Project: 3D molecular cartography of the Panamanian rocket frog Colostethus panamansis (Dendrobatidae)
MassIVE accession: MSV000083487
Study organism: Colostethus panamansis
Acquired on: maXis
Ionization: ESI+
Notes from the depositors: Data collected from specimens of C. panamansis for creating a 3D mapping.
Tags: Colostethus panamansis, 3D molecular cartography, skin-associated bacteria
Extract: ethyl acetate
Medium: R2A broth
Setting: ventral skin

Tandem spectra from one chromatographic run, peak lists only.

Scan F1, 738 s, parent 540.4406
strong (>30%): 282.281
medium (5-30%): 133.087 281.299 283.280 284.295 299.307 311.312 320.017 461.272 462.271

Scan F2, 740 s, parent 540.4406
strong (>30%): 282.278
medium (5-30%): 271.990 281.294 283.174 283.279 299.306 461.268 462.271 485.302 538.536

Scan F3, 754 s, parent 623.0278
strong (>30%): 477.989 540.006 558.015 623.030
medium (5-30%): 331.952 351.960 393.973 413.975 455.989 475.994

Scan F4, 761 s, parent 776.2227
strong (>30%): 223.063 285.008 299.061 355.070 359.027 429.089
medium (5-30%): 225.044 356.070 357.070 371.104

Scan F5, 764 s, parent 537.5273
strong (>30%): 282.279
medium (5-30%): 281.292 283.281 299.305
weak (<5%): 300.317 310.312

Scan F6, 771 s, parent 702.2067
strong (>30%): 223.064 299.061 355.068 359.027
medium (5-30%): 225.042 285.012 356.070 357.067 371.098 429.089

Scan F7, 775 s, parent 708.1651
strong (>30%): 299.067 355.072 356.067 357.070 358.065 361.024 372.098 373.098 431.089 708.173

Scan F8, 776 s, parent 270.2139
strong (>30%): 168.101 225.160 226.140
medium (5-30%): 126.098 140.104 169.105 207.149 224.127 226.160 270.218

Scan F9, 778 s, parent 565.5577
strong (>30%): 282.278 310.312
medium (5-30%): 195.102 281.297 283.279 299.311 309.334 311.277 311.316 327.331

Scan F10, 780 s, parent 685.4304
strong (>30%): 685.433
medium (5-30%): 153.168 228.092 281.042 291.104 311.150 383.167 553.359 591.295 593.303

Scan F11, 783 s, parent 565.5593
strong (>30%): 282.280 310.311
medium (5-30%): 97.068 281.293 283.284 299.302 309.325 311.316 327.328 328.346

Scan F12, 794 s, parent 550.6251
strong (>30%): 550.626
medium (5-30%): 173.075 188.919 196.094 205.193 223.065 266.039 275.084 346.012 355.074

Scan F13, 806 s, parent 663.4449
strong (>30%): 495.261 551.332 607.391
medium (5-30%): 244.163 307.135 383.142 439.198 496.268 497.277 552.331

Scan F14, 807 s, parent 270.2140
strong (>30%): 167.116 168.100 225.160
medium (5-30%): 140.109 141.111 169.089 169.110 207.146 226.143 230.138

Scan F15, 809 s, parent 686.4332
strong (>30%): 686.438
medium (5-30%): 355.071
weak (<5%): 127.044 227.124 229.164 342.023 371.185 397.219 554.346 598.297

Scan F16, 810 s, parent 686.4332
strong (>30%): 686.434
medium (5-30%): 101.074
weak (<5%): 95.090 189.110 223.067 225.999 230.061 290.026 339.160 364.119

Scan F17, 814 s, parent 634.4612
strong (>30%): 634.462
medium (5-30%): 109.102 283.268 348.037 361.136 380.230 381.211 381.237 483.200 486.216

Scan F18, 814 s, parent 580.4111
strong (>30%): 580.417
medium (5-30%): 209.084 282.279 324.295 380.241
weak (<5%): 129.091 247.025 380.172 502.381 578.562

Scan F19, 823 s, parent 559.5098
strong (>30%): 559.517
medium (5-30%): 114.057 121.096 141.090 161.139 190.951 299.195 385.180 501.243 557.463

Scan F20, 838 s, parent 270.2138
strong (>30%): 168.103 225.158
medium (5-30%): 141.111 148.078 169.086 169.109 207.148 226.142 230.144 270.215

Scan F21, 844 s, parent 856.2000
strong (>30%): 175.033 856.207
medium (5-30%): 167.053 226.948 251.028 299.066 311.005 355.067 357.066 361.032

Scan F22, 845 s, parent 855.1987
strong (>30%): 175.033 855.203
medium (5-30%): 226.947 248.003 286.007 311.007 355.071 356.073 357.073 359.033

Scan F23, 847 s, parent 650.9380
strong (>30%): 175.033
medium (5-30%): 176.036 176.067 226.949 242.922 247.984 311.011 312.010
weak (<5%): 251.033 648.788

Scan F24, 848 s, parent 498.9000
strong (>30%): 158.963 226.951
medium (5-30%): 132.087 175.032 199.090 227.969 247.988 429.178 452.270 497.396

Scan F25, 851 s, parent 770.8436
strong (>30%): 226.951
medium (5-30%): 158.965 227.953 294.940 362.926 430.911

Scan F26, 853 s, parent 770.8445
strong (>30%): 226.951
medium (5-30%): 158.961 294.939 362.925 430.915
weak (<5%): 227.953 498.896

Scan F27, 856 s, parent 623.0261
strong (>30%): 477.989 540.008 623.033
medium (5-30%): 331.953 351.962 393.973 413.980 455.986 475.996 558.015

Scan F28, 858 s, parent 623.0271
strong (>30%): 540.004 558.017 623.033
medium (5-30%): 351.958 393.971 413.977 415.970 455.988 475.991 477.989

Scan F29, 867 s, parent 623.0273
strong (>30%): 477.989 540.005 558.016 623.034
medium (5-30%): 393.974 413.976 415.973 455.986 475.991 541.007

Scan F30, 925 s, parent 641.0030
strong (>30%): 152.054 486.772 506.228 577.177 602.024
medium (5-30%): 272.170 515.280 534.236 552.698 602.331
